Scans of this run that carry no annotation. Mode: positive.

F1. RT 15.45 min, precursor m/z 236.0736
[
55.9730 = 9%
56.9891 = 42%
58.0531 = 19%
77.0530 = 11%
82.0620 = 4%
91.0710 = 10%
92.0940 = 5%
95.0360 = 41%
102.0520 = 6%
105.0050 = 15%
124.1410 = 5%
133.1160 = 10%
133.9821 = 5%
140.9790 = 53%
179.1250 = 10%
180.1021 = 37%
218.1881 = 7%
218.9940 = 100%
]

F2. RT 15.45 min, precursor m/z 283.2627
[
54.9191 = 19%
55.9120 = 6%
56.9841 = 14%
57.9081 = 5%
68.9260 = 12%
71.0270 = 8%
81.1021 = 9%
83.0711 = 11%
84.0350 = 9%
85.0561 = 5%
88.0331 = 53%
89.0431 = 18%
95.1161 = 9%
97.0930 = 10%
111.1150 = 5%
135.0630 = 5%
142.0950 = 100%
143.0611 = 86%
]

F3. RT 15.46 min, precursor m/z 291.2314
[
56.9540 = 36%
71.0161 = 29%
85.0881 = 30%
104.9991 = 14%
107.0800 = 17%
109.0820 = 35%
121.0141 = 43%
123.0280 = 25%
135.1140 = 30%
147.0240 = 18%
149.0480 = 20%
162.9581 = 15%
197.1060 = 15%
245.1170 = 18%
247.1750 = 23%
255.1730 = 27%
273.1940 = 47%
291.2331 = 100%
]

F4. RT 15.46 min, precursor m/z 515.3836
[
85.0950 = 6%
87.0400 = 5%
89.0990 = 5%
104.0841 = 100%
105.1370 = 20%
119.1261 = 12%
133.0170 = 5%
135.0710 = 3%
146.9440 = 4%
165.0111 = 4%
184.0741 = 97%
185.0771 = 31%
333.2740 = 7%
359.2710 = 5%
369.3390 = 3%
457.2130 = 24%
473.1720 = 4%
498.3921 = 30%
]

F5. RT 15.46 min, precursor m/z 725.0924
[
84.0870 = 35%
99.1121 = 22%
123.0210 = 24%
124.0850 = 29%
164.8690 = 23%
166.1030 = 24%
167.0091 = 54%
183.9550 = 100%
186.9370 = 41%
188.0371 = 22%
201.9191 = 25%
216.1051 = 59%
245.0441 = 42%
284.8630 = 26%
376.6780 = 22%
433.1110 = 23%
619.3310 = 40%
675.3580 = 29%
]

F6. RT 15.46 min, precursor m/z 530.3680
[
73.0390 = 27%
89.0510 = 21%
103.0790 = 13%
104.1240 = 100%
110.9830 = 14%
119.1021 = 87%
133.0271 = 41%
165.1301 = 24%
184.0660 = 50%
185.0480 = 32%
186.0380 = 12%
223.1160 = 34%
292.1590 = 25%
359.3320 = 13%
360.1530 = 28%
472.2940 = 75%
486.3191 = 17%
513.2761 = 22%
]

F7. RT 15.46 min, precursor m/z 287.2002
[
56.9450 = 33%
69.0301 = 87%
83.1010 = 32%
99.0720 = 75%
109.0770 = 42%
111.0731 = 85%
121.1281 = 42%
147.0860 = 38%
154.9660 = 51%
157.1550 = 36%
172.9680 = 100%
175.0500 = 46%
180.0511 = 89%
181.1750 = 64%
213.1380 = 45%
231.0910 = 36%
239.0660 = 36%
269.2000 = 98%
]

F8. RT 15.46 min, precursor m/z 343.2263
[
56.8980 = 22%
73.0061 = 24%
90.9680 = 29%
93.0090 = 14%
95.0960 = 18%
104.9660 = 67%
123.1360 = 22%
135.1210 = 18%
163.0950 = 75%
187.0840 = 100%
213.1510 = 13%
240.2280 = 19%
240.9740 = 13%
269.0500 = 21%
282.1380 = 15%
283.2780 = 20%
287.1240 = 15%
325.2470 = 50%
]

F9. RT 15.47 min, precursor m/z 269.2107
[
56.9341 = 34%
69.0240 = 23%
71.0150 = 12%
80.9660 = 21%
83.0710 = 21%
95.1040 = 25%
97.1010 = 16%
99.0561 = 100%
109.0770 = 16%
111.1091 = 12%
121.1420 = 13%
123.1001 = 14%
125.0421 = 8%
149.0491 = 8%
209.1250 = 8%
213.0090 = 36%
227.1270 = 9%
251.1080 = 9%
]

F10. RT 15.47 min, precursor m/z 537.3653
[
86.0430 = 7%
104.0500 = 63%
120.0220 = 8%
148.9980 = 9%
166.9391 = 8%
184.1221 = 15%
223.0161 = 5%
281.0960 = 5%
282.0391 = 6%
299.0200 = 42%
300.0050 = 45%
344.7581 = 5%
345.9890 = 7%
415.0700 = 6%
416.0440 = 10%
478.3571 = 100%
501.4050 = 6%
519.3560 = 11%
]

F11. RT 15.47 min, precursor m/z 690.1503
[
66.9161 = 3%
69.9670 = 3%
84.0390 = 22%
91.0670 = 4%
93.0850 = 3%
107.0831 = 3%
128.0190 = 6%
133.1270 = 14%
150.0630 = 8%
151.0750 = 19%
165.9740 = 6%
168.0811 = 63%
176.1460 = 6%
177.0251 = 33%
182.1090 = 4%
184.0330 = 10%
194.0331 = 100%
212.0741 = 64%
]

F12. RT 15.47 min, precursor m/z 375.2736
[
57.0491 = 7%
70.9770 = 7%
81.0181 = 7%
89.0900 = 7%
93.0520 = 6%
95.1251 = 9%
96.9880 = 6%
99.0620 = 12%
109.1010 = 8%
123.1520 = 6%
143.0591 = 68%
149.0330 = 6%
171.1040 = 100%
215.1071 = 6%
315.1291 = 5%
316.3220 = 28%
319.0331 = 7%
357.3350 = 22%
]

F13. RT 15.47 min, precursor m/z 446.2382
[
73.0321 = 34%
91.0270 = 27%
99.0280 = 100%
102.0470 = 23%
119.0580 = 25%
123.1380 = 20%
148.9621 = 32%
149.9570 = 15%
167.0020 = 12%
185.0791 = 14%
186.1121 = 17%
203.1420 = 49%
204.1581 = 39%
205.1720 = 26%
335.2851 = 11%
342.0210 = 16%
358.9360 = 30%
359.9970 = 94%
]

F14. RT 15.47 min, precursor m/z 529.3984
[
86.1100 = 5%
89.0130 = 3%
104.0920 = 74%
133.0450 = 2%
184.0331 = 100%
346.2510 = 3%
388.2940 = 6%
511.4070 = 20%
]

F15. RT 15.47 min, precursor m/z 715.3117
[
105.1411 = 3%
119.1311 = 22%
131.0430 = 4%
159.1570 = 38%
174.1310 = 100%
393.1090 = 11%
433.1381 = 16%
448.1440 = 22%
449.1830 = 12%
565.3330 = 3%
566.2250 = 17%
579.3290 = 3%
621.3391 = 3%
622.3071 = 68%
642.2410 = 16%
697.3960 = 2%
698.4061 = 44%
]

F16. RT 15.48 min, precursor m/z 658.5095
[
71.0120 = 32%
73.0741 = 9%
85.0641 = 32%
86.1070 = 9%
87.0720 = 11%
88.9811 = 100%
89.9560 = 13%
117.1090 = 12%
131.0710 = 7%
133.1171 = 95%
134.1030 = 31%
175.0090 = 7%
176.9750 = 23%
178.0880 = 13%
184.0460 = 11%
221.0741 = 10%
316.2570 = 8%
642.4800 = 22%
]

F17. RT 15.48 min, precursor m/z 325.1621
[
55.0341 = 3%
56.9450 = 12%
69.0200 = 8%
70.9570 = 6%
81.0470 = 4%
82.9830 = 6%
85.0360 = 9%
97.1130 = 8%
109.1240 = 10%
111.0950 = 4%
121.1541 = 7%
135.0840 = 3%
147.0560 = 4%
149.0560 = 5%
213.1250 = 19%
269.1560 = 100%
289.1471 = 6%
307.2111 = 16%
]

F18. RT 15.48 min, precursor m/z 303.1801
[
56.9211 = 13%
69.0530 = 16%
98.9920 = 9%
109.0900 = 6%
111.1090 = 8%
137.0690 = 7%
139.0610 = 26%
152.9760 = 35%
154.9170 = 15%
165.0170 = 81%
170.9780 = 75%
205.0180 = 17%
219.1020 = 42%
221.1030 = 16%
237.0930 = 100%
257.2080 = 7%
275.1520 = 63%
285.1850 = 21%
]

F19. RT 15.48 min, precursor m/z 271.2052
[
44.9340 = 22%
57.0391 = 13%
69.0340 = 7%
91.0470 = 7%
93.0620 = 24%
94.9631 = 14%
109.1020 = 9%
119.0100 = 9%
121.1301 = 100%
133.1190 = 8%
142.0201 = 8%
147.0500 = 9%
159.0421 = 8%
164.9480 = 10%
187.0610 = 9%
215.1820 = 17%
225.1461 = 8%
253.1610 = 8%
]

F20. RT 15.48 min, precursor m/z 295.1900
[
56.9571 = 14%
72.9911 = 21%
81.0311 = 6%
83.0400 = 4%
91.0021 = 25%
95.0780 = 9%
97.1050 = 4%
109.0900 = 6%
123.1060 = 5%
133.0000 = 5%
135.0670 = 5%
164.9870 = 4%
221.0840 = 5%
224.9080 = 100%
227.0050 = 17%
239.0360 = 5%
277.1601 = 7%
295.1931 = 19%
]

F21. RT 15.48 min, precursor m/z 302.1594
[
54.9340 = 10%
57.0030 = 8%
69.0110 = 7%
81.0010 = 9%
95.1070 = 7%
99.0620 = 100%
102.0701 = 24%
109.1131 = 6%
123.1590 = 15%
141.0610 = 7%
181.0961 = 12%
194.0110 = 6%
195.1370 = 9%
196.0920 = 8%
202.1050 = 14%
212.9431 = 13%
237.0480 = 8%
284.2141 = 11%
]

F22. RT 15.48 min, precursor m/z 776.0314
[
119.1590 = 16%
137.0060 = 18%
356.6950 = 18%
426.6880 = 35%
468.7650 = 18%
469.1760 = 39%
479.9510 = 24%
483.7570 = 21%
484.8330 = 20%
510.9090 = 100%
514.8801 = 35%
525.7111 = 20%
542.0950 = 21%
542.8280 = 55%
578.9740 = 43%
605.9570 = 45%
715.9991 = 49%
776.0270 = 42%
]

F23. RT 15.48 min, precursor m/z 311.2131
[
56.9720 = 21%
68.9990 = 33%
73.0100 = 15%
83.0690 = 17%
85.0340 = 10%
91.0820 = 13%
97.0300 = 15%
109.1170 = 33%
111.0310 = 11%
123.1480 = 16%
149.1210 = 10%
151.0950 = 10%
199.0560 = 29%
221.1310 = 54%
224.9580 = 30%
239.0930 = 72%
255.0840 = 100%
311.2120 = 52%
]

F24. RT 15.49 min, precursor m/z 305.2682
[
57.0081 = 72%
69.0730 = 31%
70.9451 = 49%
85.0230 = 49%
88.9980 = 89%
95.1090 = 45%
107.0420 = 30%
109.1451 = 54%
111.1060 = 34%
123.1660 = 42%
133.1401 = 30%
135.0300 = 37%
147.1390 = 32%
164.0690 = 100%
172.9940 = 43%
239.0791 = 53%
259.2310 = 36%
287.1680 = 73%
]

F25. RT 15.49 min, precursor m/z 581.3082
[
81.0191 = 6%
97.0690 = 6%
99.0010 = 8%
104.0301 = 6%
109.1330 = 7%
111.0710 = 7%
118.9900 = 5%
121.1490 = 7%
135.0760 = 9%
149.1020 = 7%
154.9690 = 82%
183.9940 = 7%
247.1920 = 13%
265.2570 = 23%
316.9431 = 11%
339.3600 = 100%
427.1770 = 6%
563.4040 = 5%
]

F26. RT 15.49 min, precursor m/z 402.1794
[
89.0970 = 10%
99.0780 = 100%
99.9611 = 30%
121.0191 = 17%
125.0900 = 13%
127.1060 = 10%
149.0290 = 21%
171.1560 = 18%
221.0930 = 17%
222.0630 = 22%
224.9740 = 30%
226.0530 = 35%
239.1040 = 20%
240.0830 = 24%
261.1380 = 15%
296.1021 = 27%
299.9510 = 10%
314.0390 = 17%
]

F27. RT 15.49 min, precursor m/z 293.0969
[
54.9921 = 6%
56.9481 = 15%
58.9630 = 8%
69.0701 = 6%
71.0660 = 6%
81.0171 = 15%
95.0550 = 15%
101.0360 = 34%
107.1050 = 9%
122.9930 = 100%
135.1350 = 11%
149.0031 = 23%
163.1121 = 7%
175.0390 = 6%
197.1320 = 16%
201.0961 = 7%
257.1970 = 19%
275.1721 = 16%
]

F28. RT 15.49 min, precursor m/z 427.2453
[
57.0111 = 10%
60.0331 = 4%
71.0500 = 15%
81.1031 = 3%
85.0630 = 23%
86.0530 = 4%
111.1411 = 2%
121.1441 = 12%
139.1651 = 29%
149.1210 = 3%
157.0681 = 3%
167.1391 = 2%
185.1630 = 27%
203.1801 = 100%
368.2860 = 2%
]

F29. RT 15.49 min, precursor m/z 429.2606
[
71.0011 = 4%
73.0220 = 5%
91.0180 = 5%
98.9890 = 4%
133.0310 = 7%
139.0510 = 5%
149.0550 = 5%
167.0590 = 3%
169.0290 = 4%
185.1331 = 5%
186.0600 = 3%
203.1190 = 12%
204.0910 = 16%
205.1111 = 8%
301.1811 = 8%
317.1320 = 13%
358.9030 = 23%
429.2600 = 100%
]

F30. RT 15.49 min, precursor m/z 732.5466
[
71.0470 = 36%
73.0040 = 22%
87.0281 = 21%
89.0130 = 100%
117.0680 = 7%
133.1420 = 85%
175.0510 = 7%
177.0201 = 24%
184.0560 = 86%
257.3200 = 7%
271.0420 = 7%
312.1320 = 7%
467.8070 = 8%
513.1381 = 8%
569.5850 = 7%
661.3350 = 8%
714.4330 = 11%
715.5040 = 8%
]

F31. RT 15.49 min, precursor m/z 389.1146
[
56.9660 = 10%
102.1080 = 7%
123.0830 = 14%
128.9581 = 8%
133.0880 = 7%
148.9790 = 20%
167.0110 = 6%
184.2260 = 8%
193.1091 = 7%
202.0840 = 12%
223.1100 = 14%
225.0490 = 6%
275.0301 = 10%
276.0950 = 23%
277.1270 = 31%
332.1360 = 31%
333.1490 = 100%
371.2220 = 8%
]

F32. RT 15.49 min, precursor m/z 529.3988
[
71.0441 = 9%
73.0270 = 22%
89.0861 = 20%
104.0971 = 100%
105.0991 = 17%
121.0731 = 8%
133.0771 = 25%
165.0500 = 17%
177.0880 = 9%
184.0130 = 76%
185.0141 = 21%
209.0760 = 9%
247.1680 = 11%
291.1920 = 25%
359.2500 = 30%
471.2800 = 57%
485.3640 = 12%
512.4551 = 21%
]

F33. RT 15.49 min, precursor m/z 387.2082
[
56.9891 = 4%
111.0110 = 4%
129.0211 = 6%
147.0240 = 3%
275.1040 = 21%
276.0800 = 41%
331.1370 = 22%
332.1330 = 100%
]

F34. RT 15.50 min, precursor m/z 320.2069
[
56.9510 = 4%
71.0200 = 3%
89.0700 = 3%
99.0080 = 3%
121.1560 = 2%
123.0600 = 3%
153.0511 = 7%
170.8911 = 11%
219.1631 = 13%
221.0570 = 7%
237.0681 = 37%
285.1700 = 19%
302.2700 = 5%
303.1620 = 100%
]

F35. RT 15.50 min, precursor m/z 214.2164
[
42.9021 = 17%
45.9141 = 98%
54.9920 = 9%
56.9761 = 100%
71.0790 = 42%
81.0310 = 6%
85.0910 = 13%
87.9960 = 10%
95.0510 = 45%
105.0590 = 7%
110.0701 = 5%
112.1041 = 6%
121.0810 = 6%
141.0000 = 22%
153.9991 = 7%
158.0490 = 18%
172.0571 = 8%
186.0251 = 9%
]

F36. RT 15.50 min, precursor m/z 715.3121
[
123.0351 = 30%
133.1050 = 43%
160.0161 = 30%
174.1400 = 100%
175.1490 = 71%
184.0621 = 36%
426.5121 = 37%
426.8550 = 29%
441.7950 = 32%
449.0150 = 48%
468.7640 = 47%
510.9180 = 67%
542.1031 = 29%
578.8060 = 31%
623.2720 = 73%
643.3041 = 36%
698.1620 = 42%
699.2720 = 51%
]

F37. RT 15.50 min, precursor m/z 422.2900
[
56.9161 = 13%
68.9200 = 3%
71.0670 = 33%
85.0681 = 22%
89.0550 = 3%
95.0700 = 5%
109.0871 = 6%
113.1040 = 100%
127.0771 = 21%
133.0770 = 3%
135.1120 = 2%
148.9840 = 26%
179.1740 = 3%
184.0530 = 2%
227.2040 = 3%
284.3421 = 2%
404.2700 = 4%
]

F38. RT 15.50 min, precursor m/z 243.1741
[
55.0010 = 34%
56.9621 = 100%
57.9680 = 23%
71.0500 = 31%
81.0391 = 43%
85.1220 = 25%
96.9810 = 17%
102.0461 = 55%
131.0380 = 24%
144.9750 = 28%
159.0740 = 45%
169.0450 = 33%
173.0890 = 24%
183.1360 = 26%
187.0981 = 38%
201.1160 = 24%
202.2010 = 19%
225.1580 = 40%
]

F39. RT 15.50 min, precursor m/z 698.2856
[
72.9740 = 12%
91.0560 = 8%
118.9911 = 13%
149.0800 = 28%
159.0911 = 15%
167.0300 = 36%
174.1790 = 24%
184.0880 = 13%
221.0391 = 73%
225.0670 = 88%
226.9510 = 12%
238.9790 = 100%
281.1820 = 13%
295.0811 = 63%
299.0221 = 69%
313.0620 = 12%
355.2620 = 8%
369.1280 = 44%
]

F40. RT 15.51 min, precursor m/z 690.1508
[
84.0441 = 39%
134.0620 = 10%
151.0170 = 43%
152.0391 = 18%
168.0440 = 66%
169.0921 = 50%
177.0670 = 32%
177.9720 = 11%
184.1430 = 39%
194.0860 = 100%
195.0890 = 79%
200.9590 = 11%
212.1850 = 49%
213.0811 = 53%
325.1560 = 30%
400.9151 = 13%
511.0260 = 11%
618.4830 = 10%
]

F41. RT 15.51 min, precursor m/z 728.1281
[
184.0460 = 100%
193.2231 = 13%
211.2021 = 14%
215.9741 = 14%
249.9960 = 23%
254.1430 = 69%
328.1190 = 13%
392.0780 = 14%
476.1100 = 13%
485.1130 = 21%
492.2370 = 12%
548.7801 = 20%
575.9890 = 13%
641.0920 = 14%
668.4010 = 22%
669.1810 = 12%
710.1221 = 20%
710.5350 = 18%
]

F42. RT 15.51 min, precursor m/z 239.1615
[
54.9150 = 21%
57.0230 = 66%
67.0920 = 20%
69.0240 = 39%
70.9770 = 19%
72.9710 = 32%
81.0690 = 25%
83.1091 = 28%
89.0380 = 34%
91.0170 = 85%
95.1190 = 34%
104.9850 = 40%
109.0690 = 36%
119.1240 = 24%
123.0670 = 33%
133.0870 = 22%
183.0440 = 33%
221.0910 = 100%
]

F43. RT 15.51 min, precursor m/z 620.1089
[
81.0430 = 50%
99.0641 = 41%
114.0901 = 19%
125.0561 = 9%
142.0620 = 100%
184.0551 = 84%
185.0571 = 8%
386.6901 = 12%
426.9011 = 8%
428.8061 = 10%
429.8151 = 12%
445.1691 = 8%
453.8551 = 13%
467.0421 = 9%
469.2310 = 11%
495.7831 = 11%
513.7870 = 9%
537.9310 = 8%
]

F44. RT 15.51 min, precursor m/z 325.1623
[
44.9181 = 19%
56.9811 = 53%
58.9830 = 15%
71.0390 = 69%
83.0380 = 4%
85.0300 = 43%
89.0191 = 49%
93.0431 = 5%
94.9880 = 27%
121.0710 = 91%
165.0560 = 31%
183.0621 = 100%
213.1840 = 4%
213.9901 = 5%
269.1190 = 14%
270.1160 = 44%
284.3260 = 11%
308.3011 = 5%
]

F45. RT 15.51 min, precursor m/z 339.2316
[
54.9580 = 6%
57.0080 = 17%
69.0591 = 14%
71.0620 = 7%
83.0891 = 14%
95.0361 = 16%
97.1200 = 12%
109.0741 = 11%
111.0270 = 8%
121.0730 = 14%
123.0920 = 7%
135.0880 = 10%
148.9630 = 6%
175.1270 = 8%
283.1690 = 84%
303.1140 = 8%
321.1451 = 18%
339.2281 = 100%
]

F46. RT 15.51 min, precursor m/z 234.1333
[
54.9691 = 22%
56.9921 = 16%
69.0590 = 7%
70.9031 = 10%
82.9240 = 9%
89.0420 = 12%
95.0101 = 7%
101.0680 = 20%
110.9990 = 65%
128.9460 = 8%
135.1511 = 6%
154.9570 = 70%
173.0860 = 97%
198.8730 = 9%
199.2460 = 6%
206.0780 = 11%
217.0291 = 100%
219.0510 = 6%
]

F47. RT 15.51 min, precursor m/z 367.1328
[
58.9891 = 3%
85.0380 = 8%
101.0190 = 9%
197.0240 = 98%
198.0630 = 100%
309.2550 = 8%
350.3100 = 3%
]

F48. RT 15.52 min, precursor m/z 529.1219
[
73.0301 = 21%
86.0780 = 10%
89.0891 = 21%
104.1080 = 100%
105.1140 = 17%
121.0960 = 13%
133.0251 = 25%
165.0361 = 19%
177.0730 = 9%
184.0721 = 74%
185.0480 = 22%
209.1310 = 9%
247.1010 = 13%
291.2040 = 27%
359.1780 = 28%
471.3340 = 69%
485.3231 = 12%
512.3411 = 21%
]

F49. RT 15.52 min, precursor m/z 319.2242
[
56.9860 = 100%
71.1050 = 63%
81.0080 = 22%
83.0650 = 22%
85.0520 = 51%
89.0810 = 50%
95.0990 = 27%
97.0871 = 13%
98.9111 = 22%
107.1120 = 15%
109.0840 = 13%
121.0800 = 19%
123.1021 = 15%
133.0150 = 21%
135.0980 = 13%
151.1370 = 21%
273.1530 = 12%
301.3020 = 19%
]

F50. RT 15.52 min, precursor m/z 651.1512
[
95.1320 = 10%
113.0800 = 79%
119.1230 = 17%
130.0030 = 4%
134.0710 = 3%
135.0170 = 5%
156.1010 = 100%
184.0751 = 11%
221.0021 = 4%
382.7500 = 4%
383.3141 = 3%
424.7070 = 5%
466.8011 = 8%
508.5840 = 4%
509.0250 = 6%
550.9600 = 10%
577.3080 = 8%
633.3280 = 5%
]

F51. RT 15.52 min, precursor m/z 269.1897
[
54.9600 = 41%
56.9541 = 22%
66.9571 = 7%
68.9810 = 18%
71.0161 = 7%
81.0250 = 15%
83.0240 = 13%
85.0570 = 8%
95.0760 = 11%
97.0191 = 10%
99.0311 = 100%
107.0590 = 6%
109.0751 = 13%
111.0521 = 6%
121.0480 = 6%
209.0920 = 6%
213.0170 = 41%
251.1530 = 6%
]

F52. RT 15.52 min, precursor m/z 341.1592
[
56.9911 = 8%
69.0450 = 9%
73.1031 = 52%
81.0291 = 8%
83.0660 = 5%
85.0270 = 6%
91.0810 = 60%
95.1070 = 6%
97.0930 = 7%
99.1100 = 100%
109.0740 = 4%
111.0130 = 6%
133.1260 = 4%
225.1561 = 4%
285.2430 = 5%
299.1200 = 4%
323.2680 = 9%
324.9211 = 25%
]

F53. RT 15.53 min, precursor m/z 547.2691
[
87.0021 = 4%
89.0441 = 10%
104.1230 = 40%
119.0590 = 62%
121.0490 = 2%
133.0671 = 15%
165.0350 = 3%
166.0530 = 3%
184.0880 = 100%
185.0181 = 26%
247.1850 = 3%
248.2500 = 3%
291.1810 = 6%
292.1780 = 6%
404.2480 = 4%
411.2040 = 3%
529.3850 = 17%
530.3080 = 5%
]

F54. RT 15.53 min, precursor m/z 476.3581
[
72.9891 = 13%
91.0620 = 12%
149.0320 = 56%
159.0551 = 100%
166.9890 = 52%
221.0490 = 83%
225.0560 = 85%
226.9960 = 11%
239.0741 = 100%
265.1570 = 8%
281.1041 = 20%
295.1130 = 79%
299.0230 = 88%
312.9910 = 11%
355.0370 = 14%
364.1591 = 8%
369.1830 = 82%
381.3590 = 96%
]

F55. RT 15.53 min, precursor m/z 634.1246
[
83.9640 = 6%
97.0260 = 8%
112.1370 = 8%
112.9700 = 5%
114.1281 = 4%
114.9710 = 3%
132.0791 = 4%
140.0500 = 100%
158.1261 = 4%
184.1310 = 28%
202.9480 = 3%
357.7150 = 4%
441.8130 = 3%
469.8520 = 5%
512.0161 = 5%
554.2850 = 4%
580.2390 = 11%
618.0731 = 8%
]

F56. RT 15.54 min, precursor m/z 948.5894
[
100.9860 = 4%
111.0840 = 16%
129.1140 = 9%
183.0560 = 12%
200.8330 = 6%
201.1700 = 89%
255.0470 = 10%
273.1440 = 33%
313.2591 = 76%
401.1460 = 100%
455.1360 = 3%
473.2150 = 9%
513.3410 = 9%
513.7401 = 5%
601.2980 = 24%
673.4030 = 4%
713.4310 = 8%
801.5410 = 3%
]

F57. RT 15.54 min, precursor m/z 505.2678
[
123.0740 = 8%
124.1220 = 14%
136.0450 = 100%
162.0310 = 5%
218.1710 = 5%
364.2791 = 8%
]

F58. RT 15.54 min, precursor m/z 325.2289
[
56.9081 = 7%
69.0250 = 2%
83.0250 = 3%
85.0280 = 3%
95.0270 = 4%
97.0230 = 2%
121.1580 = 2%
137.0930 = 2%
213.0831 = 19%
269.1461 = 100%
297.2680 = 3%
307.2440 = 5%
]

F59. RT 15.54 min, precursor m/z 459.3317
[
71.0650 = 34%
89.0930 = 81%
121.1190 = 60%
133.0941 = 87%
149.0210 = 39%
159.0201 = 51%
165.0250 = 58%
166.0730 = 30%
166.9691 = 28%
221.1190 = 40%
225.0441 = 43%
239.0260 = 45%
292.2470 = 34%
299.0790 = 34%
315.1900 = 68%
316.2371 = 100%
381.2761 = 40%
442.2990 = 33%
]

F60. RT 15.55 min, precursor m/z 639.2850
[
82.9890 = 11%
174.9131 = 2%
180.9490 = 9%
184.1881 = 3%
215.0791 = 4%
226.8220 = 2%
257.0870 = 2%
271.0800 = 5%
283.1440 = 7%
313.1980 = 34%
323.0410 = 5%
353.1771 = 20%
369.1740 = 55%
409.0951 = 2%
527.2430 = 12%
582.6470 = 2%
583.2170 = 100%
621.2730 = 5%
]

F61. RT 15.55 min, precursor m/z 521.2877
[
104.1080 = 82%
105.0441 = 19%
184.0720 = 100%
185.0170 = 28%
258.1161 = 2%
338.2730 = 3%
503.3951 = 19%
]

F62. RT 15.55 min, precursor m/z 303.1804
[
57.0030 = 16%
69.0321 = 48%
83.1090 = 13%
111.0640 = 100%
112.9730 = 18%
139.0851 = 9%
152.9510 = 15%
153.9730 = 12%
164.9460 = 21%
166.0060 = 17%
171.0611 = 30%
171.9310 = 28%
218.9910 = 9%
220.1440 = 12%
237.0890 = 30%
238.0311 = 59%
276.1631 = 31%
286.0570 = 15%
]

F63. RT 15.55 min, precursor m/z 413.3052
[
68.9920 = 10%
71.0911 = 6%
81.0280 = 9%
82.9930 = 10%
85.0530 = 7%
95.1220 = 8%
111.0900 = 14%
119.0780 = 12%
123.1300 = 7%
128.9850 = 18%
133.0500 = 93%
135.0731 = 17%
277.1560 = 18%
279.1000 = 11%
301.0811 = 7%
367.3110 = 12%
395.1760 = 11%
413.3030 = 100%
]

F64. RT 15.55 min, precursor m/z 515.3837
[
89.0740 = 47%
102.0900 = 51%
104.1240 = 100%
105.0561 = 38%
119.0120 = 36%
121.0810 = 24%
133.1081 = 68%
165.1291 = 27%
184.1500 = 96%
185.1190 = 44%
185.9670 = 32%
202.0480 = 20%
225.0370 = 37%
306.2950 = 35%
359.2130 = 29%
360.2470 = 41%
499.3630 = 42%
500.3590 = 26%
]

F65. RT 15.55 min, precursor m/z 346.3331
[
57.0281 = 7%
60.0060 = 6%
66.9781 = 6%
68.9760 = 6%
80.9450 = 6%
82.9790 = 5%
87.9590 = 5%
99.0740 = 12%
102.0950 = 26%
123.0650 = 11%
135.1060 = 8%
143.0280 = 6%
246.0760 = 21%
290.2231 = 6%
318.0300 = 5%
328.2700 = 7%
329.3291 = 6%
346.3311 = 100%
]

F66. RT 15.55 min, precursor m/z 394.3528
[
57.0000 = 59%
70.9680 = 57%
85.0741 = 100%
88.9760 = 49%
97.0161 = 13%
124.0130 = 14%
133.0750 = 50%
137.9961 = 46%
143.0530 = 10%
148.9870 = 54%
163.9670 = 11%
171.1540 = 12%
173.1080 = 10%
177.0301 = 14%
191.0001 = 9%
195.1710 = 59%
376.3200 = 14%
377.3630 = 35%
]

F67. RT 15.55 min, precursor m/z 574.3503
[
73.0230 = 2%
86.0091 = 3%
119.0640 = 4%
133.1060 = 3%
184.0500 = 100%
185.0450 = 22%
529.2930 = 2%
539.4660 = 3%
557.2100 = 3%
]

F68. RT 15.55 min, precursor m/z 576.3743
[
83.0690 = 3%
95.1000 = 4%
116.9991 = 5%
122.9780 = 4%
135.1110 = 4%
159.0240 = 100%
179.0491 = 4%
184.0670 = 20%
185.0330 = 7%
186.0810 = 6%
202.1040 = 4%
245.2370 = 16%
263.2180 = 19%
299.1170 = 4%
379.3590 = 34%
397.3401 = 62%
499.3500 = 31%
518.2250 = 4%
]

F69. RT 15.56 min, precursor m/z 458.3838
[
56.9541 = 7%
71.0881 = 21%
85.1070 = 13%
89.0551 = 62%
121.1021 = 42%
127.1580 = 9%
133.1210 = 61%
147.0630 = 7%
165.0150 = 57%
177.0310 = 12%
181.0790 = 4%
209.1270 = 28%
227.1720 = 8%
247.1301 = 18%
271.1660 = 6%
291.2721 = 32%
315.2240 = 100%
441.3380 = 19%
]

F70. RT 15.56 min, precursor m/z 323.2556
[
56.9300 = 63%
58.9380 = 100%
81.1000 = 56%
83.1100 = 46%
84.0190 = 30%
85.1180 = 33%
86.9951 = 44%
95.0840 = 52%
97.0771 = 58%
101.0831 = 52%
115.1240 = 58%
123.0581 = 70%
202.1500 = 51%
264.0331 = 30%
268.1861 = 53%
271.2570 = 53%
296.2860 = 33%
306.2111 = 51%
]

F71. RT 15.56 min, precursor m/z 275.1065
[
57.0050 = 12%
70.9980 = 9%
85.0690 = 5%
95.0790 = 9%
105.0520 = 25%
107.0760 = 39%
109.1040 = 10%
121.1060 = 6%
123.0920 = 6%
135.0100 = 6%
147.1351 = 6%
149.1120 = 7%
165.0421 = 7%
168.9630 = 8%
197.0551 = 19%
199.1440 = 20%
201.1540 = 9%
257.0570 = 100%
]

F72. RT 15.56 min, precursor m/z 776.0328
[
149.1120 = 40%
202.2030 = 31%
225.0071 = 42%
239.9760 = 31%
383.7201 = 38%
398.7191 = 33%
424.8130 = 55%
467.0090 = 47%
467.6721 = 42%
468.0701 = 39%
483.7561 = 41%
509.9061 = 100%
513.8751 = 60%
577.8671 = 57%
590.9641 = 36%
604.8160 = 78%
651.7590 = 34%
715.0200 = 47%
]

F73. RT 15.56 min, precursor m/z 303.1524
[
57.0280 = 8%
69.0240 = 60%
83.0810 = 9%
111.1070 = 100%
113.0720 = 13%
152.9540 = 17%
153.9860 = 16%
164.9931 = 14%
166.0490 = 14%
170.8961 = 30%
171.9790 = 30%
173.0131 = 7%
220.0611 = 18%
222.0730 = 12%
237.1390 = 29%
238.0300 = 54%
276.1461 = 19%
286.2570 = 12%
]

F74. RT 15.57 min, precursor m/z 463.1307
[
73.0181 = 17%
149.0330 = 19%
167.0050 = 13%
223.0130 = 60%
225.0611 = 21%
255.3171 = 6%
281.0930 = 14%
284.9081 = 9%
299.0620 = 59%
333.2040 = 11%
341.8930 = 18%
354.9600 = 12%
355.3491 = 11%
359.0000 = 37%
359.9661 = 100%
389.2021 = 28%
430.1380 = 52%
445.3160 = 9%
]

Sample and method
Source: Homo sapiens
MS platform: Orbitrap Eclipse
Material: plasma (NIST SRM 1950 reference material)
Method: MS/MS in quadrupole linear ion trap
Dataset: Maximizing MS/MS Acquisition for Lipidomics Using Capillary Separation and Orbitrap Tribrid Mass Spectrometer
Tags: lipidomics, nanoLC, tribrid instrument
